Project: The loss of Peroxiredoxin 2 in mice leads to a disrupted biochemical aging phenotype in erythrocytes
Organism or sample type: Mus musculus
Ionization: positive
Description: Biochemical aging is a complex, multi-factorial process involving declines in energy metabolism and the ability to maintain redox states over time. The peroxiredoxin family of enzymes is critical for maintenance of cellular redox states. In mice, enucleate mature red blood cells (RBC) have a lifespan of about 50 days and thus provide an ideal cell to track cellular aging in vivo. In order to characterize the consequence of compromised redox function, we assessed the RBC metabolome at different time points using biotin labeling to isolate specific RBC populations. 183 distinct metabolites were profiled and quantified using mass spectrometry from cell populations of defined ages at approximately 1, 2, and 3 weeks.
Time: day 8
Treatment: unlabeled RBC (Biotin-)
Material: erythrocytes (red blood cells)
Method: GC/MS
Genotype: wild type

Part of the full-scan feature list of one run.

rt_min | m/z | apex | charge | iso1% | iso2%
6.20 | 87.1 | 3.7e5 | - | - | -
6.20 | 107.0 | 3.7e5 | - | - | -
6.20 | 90.4 | 3.6e5 | - | - | -
6.20 | 78.0 | 3.6e5 | - | - | -
6.20 | 310.2 | 3.4e5 | - | - | -
6.20 | 178.0 | 3.3e5 | - | - | -
6.20 | 56.1 | 3.2e5 | - | - | -
6.20 | 180.0 | 3.1e5 | - | - | -
6.20 | 255.1 | 3.1e5 | 1 | 26 | 14
6.21 | 72.1 | 4.3e6 | - | - | -
6.21 | 115.1 | 1.8e6 | - | - | -
6.21 | 177.1 | 5.7e5 | - | - | -
6.21 | 118.0 | 3.9e5 | - | - | -
6.21 | 220.6 | 3.7e5 | - | - | -
6.21 | 224.2 | 3.7e5 | - | - | -
6.21 | 292.2 | 3.6e5 | - | - | -
6.21 | 204.0 | 3.4e5 | - | - | -
6.21 | 291.1 | 3.0e5 | - | - | -
6.21 | 158.2 | 3.7e5 | - | - | -
6.23 | 127.1 | 7.3e5 | - | - | -
6.24 | 170.2 | 4.3e5 | - | - | -
6.44 | 142.1 | 2.9e6 | 1 | 11 | 6
6.44 | 73.0 | 1.6e6 | - | - | -
6.46 | 224.2 | 5.6e5 | 1 | 17 | 2
6.46 | 69.1 | 3.0e5 | - | - | -
6.46 | 112.1 | 1.4e6 | 1 | 11 | -
6.46 | 56.1 | 4.7e5 | - | - | -
6.46 | 98.1 | 4.3e5 | - | - | -
6.50 | 174.1 | 1.5e6 | 1 | 8 | 9
6.50 | 248.2 | 3.6e5 | 1 | 22 | 13
6.54 | 282.2 | 6.0e5 | 1 | 21 | 5
6.54 | 267.1 | 3.1e5 | - | - | -
6.54 | 73.0 | 1.5e6 | 1 | 10 | -
6.54 | 77.0 | 3.3e5 | 1 | 12 | 13
6.56 | 147.1 | 1.2e6 | 1 | 16 | 15
6.76 | 73.0 | 2.4e6 | 1 | 12 | -
6.76 | 207.1 | 1.7e6 | 1 | 23 | 13
6.76 | 295.2 | 3.0e5 | - | - | -
6.91 | 204.1 | 1.0e7 | 1 | 20 | 8
6.91 | 218.1 | 6.2e6 | 1 | 21 | 8
6.91 | 100.1 | 1.4e6 | 1 | 15 | 7
6.91 | 188.2 | 1.1e6 | 1 | 13 | 16
6.91 | 278.2 | 7.7e5 | 1 | 30 | -
6.91 | 72.1 | 6.4e5 | - | - | -
6.91 | 202.7 | 5.6e5 | - | - | -
6.91 | 133.1 | 5.1e5 | 1 | 17 | 9
6.91 | 132.1 | 3.4e5 | - | - | -
6.91 | 201.8 | 3.2e5 | - | - | -
6.91 | 189.3 | 3.1e5 | - | - | -
6.91 | 114.0 | 3.0e5 | - | - | -
6.92 | 73.0 | 1.0e7 | 1 | 9 | 10
6.92 | 147.1 | 2.4e6 | 1 | 18 | 10
6.92 | 116.1 | 5.3e5 | - | - | -
6.92 | 216.1 | 5.1e5 | - | - | -
6.92 | 59.1 | 4.2e5 | - | - | -
6.92 | 216.8 | 3.8e5 | - | - | -
6.92 | 241.1 | 2.1e6 | 1 | 16 | 8
6.92 | 203.3 | 5.4e5 | - | - | -
6.92 | 256.2 | 4.1e5 | 1 | 26 | -
7.04 | 216.2 | 3.7e5 | 1 | 19 | 5
7.04 | 72.1 | 3.3e5 | - | - | -
7.10 | 112.1 | 7.3e5 | 1 | 7 | -
7.10 | 96.1 | 3.3e5 | - | - | -
7.12 | 73.0 | 2.0e6 | 1 | 8 | 15
7.12 | 218.2 | 9.4e5 | - | - | -
7.12 | 219.2 | 7.1e5 | - | - | -
7.12 | 117.1 | 5.7e5 | 1 | 13 | 11
7.12 | 86.2 | 3.5e5 | - | - | -
7.42 | 126.1 | 1.3e6 | 1 | 8 | -
7.75 | 72.1 | 3.0e5 | - | - | -
7.82 | 147.1 | 1.5e6 | 1 | 16 | 14
7.82 | 151.1 | 3.9e5 | 1 | 19 | 11
7.83 | 133.2 | 3.0e5 | - | - | -
7.84 | 91.1 | 3.6e6 | - | - | -
7.84 | 92.1 | 3.0e6 | 1 | 9 | 2
7.84 | 281.1 | 7.4e5 | 1 | 23 | 19
7.84 | 190.3 | 7.4e5 | - | - | -
7.84 | 57.1 | 4.7e5 | - | - | -
7.84 | 65.1 | 3.2e5 | - | - | -
7.84 | 105.1 | 3.2e5 | - | - | -
7.84 | 73.1 | 1.5e6 | - | - | -
7.88 | 146.6 | 3.8e5 | - | - | -
7.89 | 73.0 | 4.2e6 | 1 | 9 | 12
7.89 | 147.1 | 1.9e6 | 1 | 17 | 13
7.89 | 72.2 | 6.6e5 | - | - | -
7.89 | 233.2 | 5.5e5 | 1 | 15 | 10
7.89 | 189.2 | 3.0e5 | - | - | -
8.08 | 196.1 | 7.3e6 | 1 | 15 | 5
8.08 | 270.2 | 4.1e5 | 1 | 22 | -
8.08 | 194.7 | 3.3e5 | - | - | -
8.09 | 73.0 | 3.5e6 | 1 | 10 | 10
8.09 | 77.0 | 5.0e5 | 1 | 11 | 5
8.09 | 195.2 | 4.6e5 | - | - | -
8.13 | 73.0 | 4.8e6 | 1 | 13 | 15
8.13 | 232.2 | 4.4e6 | 1 | 21 | 9
8.13 | 218.1 | 1.1e6 | 1 | 23 | 8
8.13 | 100.1 | 7.2e5 | - | - | -
8.13 | 188.2 | 3.7e5 | - | - | -
8.13 | 231.3 | 3.7e5 | - | - | -
8.13 | 147.1 | 1.3e6 | 1 | 19 | 19
8.13 | 72.3 | 6.0e5 | - | - | -
8.13 | 202.3 | 3.0e5 | - | - | -
8.16 | 156.1 | 5.2e6 | 1 | 12 | 4
8.16 | 258.1 | 3.9e5 | 1 | 19 | 12
8.16 | 155.0 | 3.6e5 | - | - | -
8.18 | 230.2 | 4.6e5 | - | - | -
8.30 | 146.8 | 3.4e5 | - | - | -
8.39 | 115.1 | 3.2e5 | 1 | 16 | 16
8.40 | 73.1 | 5.8e5 | - | - | -
8.71 | 146.8 | 3.0e5 | - | - | -
8.80 | 142.2 | 5.3e5 | 1 | 15 | 13
8.80 | 70.1 | 3.5e5 | - | - | -
8.83 | 147.1 | 1.3e6 | 1 | 19 | 20
8.83 | 72.1 | 4.4e5 | - | - | -
8.83 | 230.1 | 3.0e5 | - | - | -
8.83 | 246.2 | 3.4e6 | 1 | 25 | 13
8.83 | 73.1 | 3.0e6 | 1 | 12 | 23
8.83 | 128.1 | 9.9e5 | - | - | -
8.83 | 156.1 | 4.8e5 | - | - | -
9.10 | 73.1 | 7.5e5 | - | - | -
9.10 | 451.1 | 6.0e5 | 1 | 28 | 19
9.17 | 73.1 | 5.4e5 | - | - | -
9.30 | 92.1 | 2.8e6 | 1 | 8 | 1
9.30 | 91.1 | 2.6e6 | - | - | -
9.30 | 218.3 | 6.1e5 | 1 | 22 | 4
9.36 | 73.0 | 4.0e6 | 1 | 9 | 14
9.36 | 277.2 | 3.1e6 | 1 | 27 | 6
9.36 | 292.3 | 1.3e6 | 1 | 26 | 8
9.36 | 221.2 | 6.0e5 | 1 | 22 | 7
9.36 | 57.1 | 6.1e5 | 1 | 8 | 11
9.57 | 216.2 | 5.4e5 | 1 | 21 | -
9.57 | 156.2 | 5.2e5 | 1 | 20 | 6
9.57 | 72.0 | 4.0e5 | - | - | -
9.57 | 155.2 | 3.2e5 | - | - | -
9.57 | 73.0 | 4.9e6 | 1 | 11 | 13
9.57 | 227.2 | 2.4e6 | - | - | -
9.57 | 147.1 | 2.2e6 | 1 | 17 | 9
9.57 | 203.2 | 1.6e6 | 1 | 22 | 10
9.57 | 317.2 | 7.3e5 | - | - | -
9.57 | 228.2 | 6.6e5 | - | - | -
9.57 | 128.1 | 5.0e5 | - | - | -
9.57 | 126.1 | 4.5e5 | - | - | -
9.57 | 155.0 | 3.4e5 | - | - | -
9.57 | 188.1 | 3.4e5 | - | - | -
9.57 | 72.4 | 3.1e5 | - | - | -
9.57 | 229.2 | 3.1e5 | 1 | 10 | 10
9.64 | 73.0 | 1.2e6 | - | - | -
9.64 | 147.1 | 5.1e5 | - | - | -
9.64 | 129.1 | 3.4e5 | - | - | -
9.64 | 217.2 | 3.1e5 | - | - | -
9.72 | 271.3 | 5.9e6 | 1 | 22 | 6
9.72 | 74.1 | 1.5e6 | - | - | -
9.72 | 72.3 | 9.3e5 | - | - | -
9.72 | 201.3 | 3.1e5 | - | - | -
9.73 | 73.0 | 8.8e6 | - | - | -
9.73 | 117.0 | 6.1e6 | 1 | 11 | 5
9.73 | 75.0 | 5.7e6 | 1 | 8 | 6
9.73 | 129.0 | 2.8e6 | 1 | 17 | -
9.73 | 132.1 | 1.9e6 | 1 | 19 | 4
9.73 | 145.1 | 1.4e6 | 1 | 13 | -
9.73 | 55.1 | 1.4e6 | - | - | -
9.73 | 131.1 | 1.1e6 | - | - | -
9.73 | 116.0 | 1.0e6 | - | - | -
9.73 | 69.1 | 6.3e5 | - | - | -
9.73 | 57.1 | 4.2e5 | - | - | -
9.73 | 67.1 | 3.9e5 | - | - | -
9.75 | 299.1 | 6.9e5 | 1 | 23 | 10
9.75 | 357.2 | 4.0e5 | - | - | -
9.80 | 217.1 | 6.6e5 | 1 | 25 | 7
9.84 | 331.2 | 3.0e5 | 1 | 36 | -
9.84 | 253.1 | 7.5e5 | - | - | -
9.85 | 156.1 | 1.3e6 | 1 | 17 | 7
9.85 | 155.1 | 6.3e5 | - | - | -
9.85 | 147.1 | 5.5e5 | - | - | -
9.85 | 245.3 | 3.4e5 | 1 | 18 | -
9.85 | 73.0 | 1.8e6 | 1 | 11 | 27
10.03 | 217.1 | 6.5e5 | - | - | -
10.03 | 225.4 | 6.4e5 | - | - | -
10.03 | 224.2 | 3.2e5 | - | - | -
10.04 | 73.0 | 1.7e7 | 1 | 9 | 8
10.04 | 218.1 | 1.7e7 | 1 | 19 | 8
10.04 | 226.1 | 7.0e6 | 1 | 20 | -
10.04 | 147.1 | 3.1e6 | 1 | 18 | 9
10.04 | 228.1 | 2.3e6 | 1 | 17 | -
10.04 | 100.1 | 1.3e6 | - | - | -
10.04 | 300.2 | 7.8e5 | - | - | -
10.04 | 71.9 | 7.2e5 | - | - | -
10.04 | 125.2 | 6.1e5 | - | - | -
10.04 | 146.2 | 6.0e5 | - | - | -
10.04 | 59.1 | 4.9e5 | - | - | -
10.04 | 302.2 | 4.7e5 | 1 | 24 | 7
10.04 | 215.8 | 4.3e5 | - | - | -
10.04 | 103.0 | 4.1e5 | 1 | 13 | 9
10.04 | 132.0 | 3.7e5 | - | - | -
10.04 | 133.1 | 3.7e5 | - | - | -
10.04 | 101.1 | 3.4e5 | - | - | -
10.04 | 130.0 | 3.2e5 | - | - | -
10.04 | 301.2 | 3.2e5 | - | - | -
10.04 | 131.1 | 3.0e5 | - | - | -
10.04 | 124.9 | 6.0e5 | - | - | -
10.04 | 224.9 | 5.6e5 | - | - | -
10.12 | 257.2 | 3.2e5 | 1 | 27 | -
10.12 | 273.2 | 3.6e5 | 1 | 23 | 14
10.13 | 73.0 | 1.6e6 | 1 | 12 | -
10.13 | 147.1 | 5.2e5 | - | - | -
10.13 | 142.2 | 1.4e6 | 1 | 14 | 9
10.13 | 174.2 | 5.4e5 | - | - | -
10.34 | 73.0 | 4.8e5 | 1 | 13 | -
10.52 | 73.0 | 1.1e6 | - | - | -
10.61 | 91.1 | 2.1e6 | - | - | -
10.61 | 92.1 | 3.2e6 | 1 | 8 | 2
10.61 | 90.6 | 9.9e5 | - | - | -
10.61 | 246.4 | 4.8e5 | - | - | -
10.61 | 57.1 | 3.3e5 | - | - | -
10.74 | 73.0 | 5.3e6 | 1 | 11 | 7
10.74 | 174.2 | 3.9e6 | 1 | 19 | 8
10.74 | 317.2 | 2.5e6 | 1 | 30 | 13
10.74 | 156.2 | 1.7e6 | 1 | 17 | 11
10.74 | 128.0 | 1.2e6 | - | - | -
10.74 | 230.2 | 9.6e5 | 1 | 22 | 11
10.74 | 147.1 | 8.8e5 | 1 | 19 | 12
10.74 | 100.1 | 5.8e5 | 1 | 15 | -
10.74 | 86.1 | 4.3e5 | 1 | 10 | -
10.74 | 200.2 | 4.2e5 | - | - | -
10.74 | 228.3 | 4.2e5 | - | - | -
10.74 | 154.2 | 3.5e5 | - | - | -
10.74 | 316.5 | 3.2e5 | - | - | -
10.74 | 130.1 | 3.1e5 | - | - | -
10.74 | 173.3 | 3.0e5 | - | - | -
10.74 | 115.1 | 3.0e5 | - | - | -
10.75 | 59.1 | 4.4e5 | - | - | -
11.36 | 132.1 | 5.0e5 | - | - | -
11.37 | 73.0 | 2.1e6 | - | - | -
11.37 | 117.0 | 1.8e6 | 1 | 8 | 5
11.37 | 313.3 | 1.5e6 | 1 | 27 | 7
11.37 | 75.0 | 1.5e6 | 1 | 9 | 8
11.37 | 129.1 | 6.7e5 | - | - | -
11.37 | 145.1 | 4.4e5 | 1 | 17 | -
11.37 | 55.2 | 4.3e5 | - | - | -
11.37 | 74.0 | 3.5e5 | - | - | -
11.37 | 131.0 | 3.1e5 | - | - | -
11.55 | 73.0 | 4.0e6 | 1 | 11 | 7
11.55 | 217.1 | 2.9e6 | 1 | 17 | 12
11.55 | 305.2 | 2.9e6 | 1 | 28 | 16
11.55 | 147.1 | 1.9e6 | 1 | 12 | 9
11.55 | 318.2 | 1.4e6 | 1 | 36 | 16
11.55 | 191.2 | 1.2e6 | 1 | 19 | 13
11.55 | 204.1 | 1.0e6 | 1 | 23 | 19
11.55 | 265.2 | 4.5e5 | - | - | -
11.55 | 129.0 | 4.1e5 | 1 | 18 | -
11.55 | 133.2 | 3.8e5 | 1 | 14 | 5
11.55 | 216.3 | 3.5e5 | - | - | -
11.55 | 146.2 | 3.0e5 | - | - | -
11.62 | 91.1 | 2.5e6 | - | - | -
11.62 | 274.3 | 9.1e5 | 1 | 17 | 5
11.63 | 92.1 | 4.1e6 | 1 | 9 | 2
11.63 | 57.1 | 5.1e5 | - | - | -
11.63 | 133.1 | 4.3e5 | - | - | -
11.63 | 55.1 | 4.0e5 | - | - | -
11.63 | 105.1 | 3.9e5 | - | - | -
11.63 | 104.1 | 3.0e5 | - | - | -
11.63 | 90.2 | 3.2e5 | - | - | -
11.93 | 73.0 | 7.8e5 | 1 | 12 | -
11.93 | 211.1 | 3.5e5 | - | - | -
11.93 | 299.1 | 5.6e5 | 1 | 24 | 22
12.02 | 73.0 | 1.1e6 | 1 | 11 | -
12.07 | 75.0 | 5.3e5 | - | - | -
12.07 | 117.1 | 3.5e5 | - | - | -
12.07 | 55.1 | 3.3e5 | - | - | -
12.16 | 73.0 | 1.7e6 | - | - | -
12.16 | 117.1 | 1.3e6 | 1 | 13 | 5
12.16 | 75.0 | 8.4e5 | 1 | 7 | 7
12.16 | 341.3 | 7.9e5 | 1 | 31 | 10
12.16 | 129.1 | 6.0e5 | 1 | 16 | 26
12.16 | 145.1 | 5.5e5 | 1 | 11 | -
12.16 | 55.1 | 4.2e5 | - | - | -
12.16 | 74.2 | 4.1e5 | - | - | -
12.16 | 132.0 | 3.6e5 | - | - | -
12.20 | 73.0 | 1.2e6 | - | - | -
12.20 | 144.2 | 8.7e5 | - | - | -
12.20 | 116.1 | 7.5e5 | 1 | 16 | -
12.20 | 174.2 | 5.2e5 | 1 | 20 | 9
12.20 | 156.2 | 4.5e5 | - | - | -
12.36 | 204.2 | 3.3e5 | 1 | 17 | -
12.42 | 92.1 | 3.3e6 | 1 | 9 | 2
12.42 | 91.1 | 2.3e6 | - | - | -
12.42 | 302.3 | 5.2e5 | - | - | -
12.42 | 57.1 | 3.5e5 | - | - | -
12.42 | 55.1 | 3.1e5 | - | - | -
12.52 | 73.1 | 7.6e5 | - | - | -
12.60 | 75.0 | 3.4e5 | - | - | -
12.63 | 258.2 | 8.6e5 | 1 | 22 | 8
12.86 | 73.0 | 1.1e6 | 1 | 11 | -
12.86 | 245.2 | 4.7e5 | - | - | -
12.86 | 147.1 | 4.2e5 | - | - | -
13.07 | 92.1 | 3.9e6 | 1 | 9 | 3
13.07 | 91.1 | 2.3e6 | - | - | -
13.07 | 330.4 | 5.4e5 | - | - | -
13.07 | 57.1 | 4.9e5 | - | - | -
13.07 | 133.1 | 3.6e5 | - | - | -
13.07 | 55.1 | 3.2e5 | - | - | -
13.12 | 149.1 | 3.4e5 | 1 | 12 | -
13.37 | 73.1 | 7.9e5 | - | - | -
13.62 | 203.2 | 3.0e5 | 1 | 19 | -
13.86 | 206.5 | 3.6e5 | - | - | -
14.51 | 206.3 | 3.2e5 | - | - | -
14.71 | 372.8 | 3.2e5 | - | - | -
14.72 | 333.4 | 1.8e6 | 1 | 30 | 5
14.72 | 374.4 | 1.7e6 | 1 | 21 | 5
14.72 | 359.4 | 1.3e6 | 1 | 23 | 5
14.72 | 373.4 | 9.7e5 | - | - | -
14.72 | 332.4 | 7.1e5 | - | - | -
14.72 | 261.3 | 6.9e5 | 1 | 24 | 12
14.72 | 150.2 | 6.7e5 | - | - | -
14.72 | 126.2 | 4.7e5 | - | - | -
14.72 | 112.2 | 3.7e5 | - | - | -
14.72 | 449.4 | 3.2e5 | 1 | 36 | 29
14.72 | 131.1 | 3.7e6 | - | - | -
14.72 | 125.1 | 1.1e6 | - | - | -
14.72 | 219.3 | 1.0e6 | - | - | -
14.72 | 151.2 | 1.0e6 | - | - | -
14.72 | 76.1 | 8.4e5 | - | - | -
14.72 | 165.2 | 8.0e5 | - | - | -
14.72 | 124.2 | 6.4e5 | - | - | -
14.72 | 113.1 | 6.2e5 | - | - | -
14.72 | 164.2 | 5.3e5 | - | - | -
14.72 | 260.3 | 5.0e5 | - | - | -
14.72 | 179.2 | 5.0e5 | - | - | -
14.72 | 166.2 | 4.6e5 | - | - | -
14.72 | 139.2 | 4.6e5 | - | - | -
14.72 | 218.3 | 4.4e5 | - | - | -
14.72 | 153.2 | 4.3e5 | - | - | -
14.72 | 221.2 | 4.1e5 | 1 | 27 | 22
14.72 | 358.4 | 3.7e5 | - | - | -
14.72 | 152.2 | 3.7e5 | - | - | -
14.72 | 167.2 | 3.7e5 | - | - | -
14.72 | 220.3 | 3.4e5 | - | - | -
14.72 | 99.1 | 3.4e5 | - | - | -
14.72 | 138.2 | 3.2e5 | - | - | -
14.72 | 327.0 | 3.1e5 | - | - | -
14.72 | 72.1 | 9.9e5 | - | - | -
14.72 | 136.2 | 5.8e5 | - | - | -
14.72 | 206.2 | 5.5e5 | - | - | -
14.72 | 126.9 | 3.5e5 | - | - | -
14.73 | 329.4 | 9.2e6 | 1 | 23 | 4
14.73 | 368.4 | 5.7e6 | 1 | 27 | 3
14.73 | 353.4 | 3.8e6 | 1 | 30 | 8
14.73 | 147.1 | 2.8e6 | - | - | -
14.73 | 255.3 | 2.3e6 | 1 | 21 | 7
14.73 | 135.1 | 2.3e6 | - | - | -
14.73 | 247.3 | 2.1e6 | 1 | 24 | 10
14.73 | 458.4 | 1.8e6 | 1 | 39 | 10
14.73 | 149.2 | 1.6e6 | - | - | -
14.73 | 123.1 | 1.4e6 | - | - | -
14.73 | 163.2 | 1.4e6 | - | - | -
14.73 | 173.2 | 1.3e6 | - | - | -
14.73 | 132.1 | 1.3e6 | - | - | -
14.73 | 275.3 | 1.3e6 | 1 | 23 | 8
14.73 | 327.4 | 1.2e6 | - | - | -
14.73 | 111.1 | 1.1e6 | - | - | -
14.73 | 122.2 | 1.0e6 | - | - | -
14.73 | 158.2 | 1.0e6 | - | - | -
14.73 | 108.2 | 1.0e6 | - | - | -
14.73 | 134.2 | 1.0e6 | - | - | -
14.73 | 367.4 | 9.2e5 | - | - | -
14.73 | 148.2 | 9.1e5 | - | - | -
14.73 | 92.1 | 8.7e5 | - | - | -
14.73 | 118.0 | 8.6e5 | - | - | -
14.73 | 201.2 | 8.4e5 | - | - | -
14.73 | 56.2 | 8.1e5 | - | - | -
14.73 | 443.4 | 8.1e5 | 1 | 37 | 8
14.73 | 205.3 | 8.0e5 | - | - | -
14.73 | 177.2 | 7.3e5 | - | - | -
14.73 | 137.2 | 6.8e5 | - | - | -
14.73 | 301.3 | 6.0e5 | - | - | -
14.73 | 246.3 | 6.0e5 | - | - | -
14.73 | 259.3 | 5.9e5 | - | - | -
14.73 | 197.2 | 5.8e5 | - | - | -
14.73 | 116.1 | 5.4e5 | - | - | -
14.73 | 142.1 | 5.3e5 | - | - | -
14.73 | 85.1 | 5.3e5 | - | - | -
14.73 | 181.2 | 5.2e5 | - | - | -
14.73 | 274.4 | 5.0e5 | - | - | -
14.73 | 82.2 | 4.9e5 | - | - | -
14.73 | 212.3 | 4.5e5 | - | - | -
14.73 | 172.3 | 4.3e5 | - | - | -
14.73 | 156.2 | 4.3e5 | - | - | -
14.73 | 78.2 | 4.2e5 | - | - | -
14.73 | 80.0 | 4.0e5 | - | - | -
14.73 | 204.2 | 4.0e5 | - | - | -
14.73 | 196.2 | 3.6e5 | - | - | -
14.73 | 90.1 | 3.5e5 | - | - | -
14.73 | 283.2 | 3.5e5 | - | - | -
14.73 | 141.2 | 3.3e5 | - | - | -
14.73 | 176.3 | 3.2e5 | - | - | -
14.73 | 168.3 | 3.1e5 | - | - | -
14.73 | 182.2 | 3.0e5 | - | - | -
14.73 | 84.1 | 3.0e5 | - | - | -
14.73 | 324.5 | 3.0e5 | - | - | -
14.73 | 129.1 | 1.7e7 | 1 | 18 | -
